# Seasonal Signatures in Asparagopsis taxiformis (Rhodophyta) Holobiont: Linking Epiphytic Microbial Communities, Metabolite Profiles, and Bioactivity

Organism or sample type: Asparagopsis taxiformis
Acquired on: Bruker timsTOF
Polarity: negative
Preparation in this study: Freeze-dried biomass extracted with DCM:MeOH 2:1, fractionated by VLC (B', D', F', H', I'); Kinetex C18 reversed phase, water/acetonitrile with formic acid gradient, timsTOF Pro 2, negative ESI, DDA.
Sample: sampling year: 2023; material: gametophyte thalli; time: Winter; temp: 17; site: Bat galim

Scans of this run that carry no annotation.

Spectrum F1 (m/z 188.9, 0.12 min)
+++ (above 50% of base peak): 126.9.

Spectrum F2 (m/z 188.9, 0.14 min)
+++ (above 50% of base peak): 126.9.

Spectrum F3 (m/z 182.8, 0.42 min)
+++ (above 50% of base peak): 181.8.

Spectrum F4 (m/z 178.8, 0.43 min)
+++ (above 50% of base peak): 178.8.

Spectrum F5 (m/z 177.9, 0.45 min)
+++ (above 50% of base peak): 160.8.

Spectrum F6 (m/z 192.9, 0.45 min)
+++ (above 50% of base peak): 120.9.

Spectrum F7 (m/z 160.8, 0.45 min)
+++ (above 50% of base peak): 160.8.

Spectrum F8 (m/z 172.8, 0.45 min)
+++ (above 50% of base peak): 172.8.

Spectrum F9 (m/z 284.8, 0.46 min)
++ (15-50%): 125.0 / 212.9 / 284.9. +++ (above 50% of base peak): 160.9 / 180.8 / 182.8 / 284.7.

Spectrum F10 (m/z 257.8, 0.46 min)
+++ (above 50% of base peak): 176.9.

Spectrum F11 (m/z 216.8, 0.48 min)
+ (below 15%): 174.8. +++ (above 50% of base peak): 172.8.

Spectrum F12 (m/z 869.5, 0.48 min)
++ (15-50%): 155.0 / 376.7 / 475.7 / 479.7 / 480.6 / 572.6 / 573.7 / 575.6 / 575.6 / 577.6 / 578.6 / 728.5. +++ (above 50% of base peak): 574.6 / 576.6.

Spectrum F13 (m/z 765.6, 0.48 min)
+++ (above 50% of base peak): 182.8 / 475.7.

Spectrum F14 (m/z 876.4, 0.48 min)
++ (15-50%): 288.7. +++ (above 50% of base peak): 182.8 / 482.6 / 579.7 / 580.5 / 583.7 / 584.5 / 596.4.

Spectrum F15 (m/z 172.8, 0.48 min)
+ (below 15%): 100.1 / 120.6 / 159.8 / 172.7 / 173.0 / 173.2. ++ (15-50%): 128.9. +++ (above 50% of base peak): 172.8.

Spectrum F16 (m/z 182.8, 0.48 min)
+ (below 15%): 149.2 / 180.8 / 181.1. ++ (15-50%): 180.8. +++ (above 50% of base peak): 182.8.

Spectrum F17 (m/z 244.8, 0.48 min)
+++ (above 50% of base peak): 172.8.

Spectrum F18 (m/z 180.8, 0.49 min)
+++ (above 50% of base peak): 118.0 / 180.8.

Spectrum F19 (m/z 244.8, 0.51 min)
+ (below 15%): 174.8. +++ (above 50% of base peak): 172.8.

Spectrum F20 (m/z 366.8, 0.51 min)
+ (below 15%): 126.9 / 148.9 / 150.9 / 160.8 / 174.8 / 176.9 / 205.9 / 214.8 / 236.0 / 240.8 / 242.8 / 252.7 / 348.8. ++ (15-50%): 184.8 / 204.9 / 206.9 / 216.8. +++ (above 50% of base peak): 170.8 / 172.8 / 182.8.

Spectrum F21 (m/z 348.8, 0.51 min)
+ (below 15%): 126.9 / 143.9 / 174.8 / 188.9 / 216.8 / 218.8 / 223.8 / 226.8 / 240.9 / 268.9 / 268.9 / 270.8 / 348.7. ++ (15-50%): 172.8 / 182.8 / 188.9 / 222.8 / 239.8 / 241.8 / 266.8 / 268.8 / 269.8. +++ (above 50% of base peak): 142.9 / 144.9 / 224.8 / 267.8 / 268.8.

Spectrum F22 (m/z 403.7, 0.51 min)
+ (below 15%): 180.8 / 186.0 / 214.8 / 256.8. ++ (15-50%): 126.9 / 172.8 / 173.8 / 174.8 / 184.9 / 216.8 / 218.8 / 252.8 / 254.8 / 266.7. +++ (above 50% of base peak): 150.0.

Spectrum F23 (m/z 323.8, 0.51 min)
++ (15-50%): 108.0 / 119.0 / 151.0 / 170.8 / 228.8. +++ (above 50% of base peak): 126.9 / 134.0 / 174.8 / 184.8.

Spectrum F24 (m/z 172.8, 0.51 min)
+ (below 15%): 119.9 / 126.9 / 128.9 / 130.9. ++ (15-50%): 170.8. +++ (above 50% of base peak): 172.8.

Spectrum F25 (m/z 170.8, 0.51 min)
++ (15-50%): 126.9. +++ (above 50% of base peak): 170.8.

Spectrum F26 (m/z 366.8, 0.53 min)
+ (below 15%): 126.9 / 127.0 / 144.9 / 148.9 / 150.9 / 174.8 / 176.9 / 178.9 / 184.8 / 214.8 / 218.8 / 252.8 / 280.7. ++ (15-50%): 170.8 / 182.8 / 204.9 / 206.9 / 216.8. +++ (above 50% of base peak): 172.8.

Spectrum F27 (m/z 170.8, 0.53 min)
+ (below 15%): 101.0 / 101.1 / 127.0. ++ (15-50%): 126.9. +++ (above 50% of base peak): 170.8.

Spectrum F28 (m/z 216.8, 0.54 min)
++ (15-50%): 170.8 / 174.8. +++ (above 50% of base peak): 172.8.

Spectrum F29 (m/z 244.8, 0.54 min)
++ (15-50%): 131.1. +++ (above 50% of base peak): 172.8.

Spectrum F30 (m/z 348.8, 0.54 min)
+ (below 15%): 120.9 / 143.9 / 172.9 / 174.8 / 182.8 / 240.8 / 270.8 / 348.7. ++ (15-50%): 172.8 / 186.9 / 188.9 / 222.8 / 266.8 / 268.8 / 348.7. +++ (above 50% of base peak): 142.9 / 144.9 / 188.9 / 224.8 / 239.8 / 241.8 / 267.8 / 269.8.

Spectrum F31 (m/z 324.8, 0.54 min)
++ (15-50%): 134.0. +++ (above 50% of base peak): 126.9.

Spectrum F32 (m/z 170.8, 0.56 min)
++ (15-50%): 126.9. +++ (above 50% of base peak): 170.8.

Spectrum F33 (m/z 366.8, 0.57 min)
+ (below 15%): 182.8 / 206.9. ++ (15-50%): 126.9 / 174.8 / 176.9 / 184.8 / 206.9 / 216.8 / 240.8. +++ (above 50% of base peak): 170.8 / 172.8 / 204.9.

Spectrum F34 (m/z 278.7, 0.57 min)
+ (below 15%): 126.9 / 150.9 / 170.8. ++ (15-50%): 278.7. +++ (above 50% of base peak): 172.8.

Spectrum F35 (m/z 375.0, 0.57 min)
+ (below 15%): 126.9 / 160.8 / 179.9 / 258.8 / 276.7 / 278.7 / 292.7 / 296.7. ++ (15-50%): 172.8 / 173.0 / 175.0 / 177.9 / 236.9 / 238.9 / 294.7. +++ (above 50% of base peak): 217.0.

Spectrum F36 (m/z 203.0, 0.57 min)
++ (15-50%): 175.0. +++ (above 50% of base peak): 157.0.

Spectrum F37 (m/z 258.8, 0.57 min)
+++ (above 50% of base peak): 170.8.

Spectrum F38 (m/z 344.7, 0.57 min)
+ (below 15%): 118.9 / 238.9 / 302.8. ++ (15-50%): 126.9 / 186.9 / 188.9 / 239.8 / 267.8. +++ (above 50% of base peak): 142.9 / 237.8 / 265.8.

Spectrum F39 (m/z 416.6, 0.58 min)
++ (15-50%): 176.9 / 416.7. +++ (above 50% of base peak): 278.7 / 280.7.

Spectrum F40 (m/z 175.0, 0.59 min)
++ (15-50%): 133.0. +++ (above 50% of base peak): 174.8.

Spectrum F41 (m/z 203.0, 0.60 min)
++ (15-50%): 115.0 / 157.0 / 161.0 / 176.0. +++ (above 50% of base peak): 175.0.

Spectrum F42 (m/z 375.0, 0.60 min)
+ (below 15%): 173.0 / 176.0 / 291.0 / 292.7 / 350.0. ++ (15-50%): 172.8 / 175.0 / 177.9 / 238.9 / 294.7. +++ (above 50% of base peak): 217.0.

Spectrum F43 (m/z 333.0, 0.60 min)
++ (15-50%): 126.9 / 216.8 / 254.9 / 270.7 / 291.0. +++ (above 50% of base peak): 175.0 / 217.0.

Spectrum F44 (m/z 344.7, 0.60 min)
+ (below 15%): 126.9 / 144.9 / 217.8 / 260.8. ++ (15-50%): 142.9 / 186.9 / 239.8 / 267.8 / 344.7. +++ (above 50% of base peak): 237.8 / 265.8.

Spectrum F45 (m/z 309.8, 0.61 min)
++ (15-50%): 147.0. +++ (above 50% of base peak): 126.9.

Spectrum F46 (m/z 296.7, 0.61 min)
+++ (above 50% of base peak): 170.8 / 172.8 / 296.7.

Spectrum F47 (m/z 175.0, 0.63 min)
++ (15-50%): 115.0. +++ (above 50% of base peak): 174.8.

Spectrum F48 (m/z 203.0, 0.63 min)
+++ (above 50% of base peak): 109.8 / 157.0 / 159.0 / 175.0.

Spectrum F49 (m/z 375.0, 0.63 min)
+ (below 15%): 126.9 / 175.0 / 180.8 / 218.0 / 322.9. ++ (15-50%): 173.0 / 238.9 / 294.7. +++ (above 50% of base peak): 217.0.

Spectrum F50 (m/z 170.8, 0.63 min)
+++ (above 50% of base peak): 170.8.

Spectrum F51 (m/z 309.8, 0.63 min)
+++ (above 50% of base peak): 126.9 / 172.8.
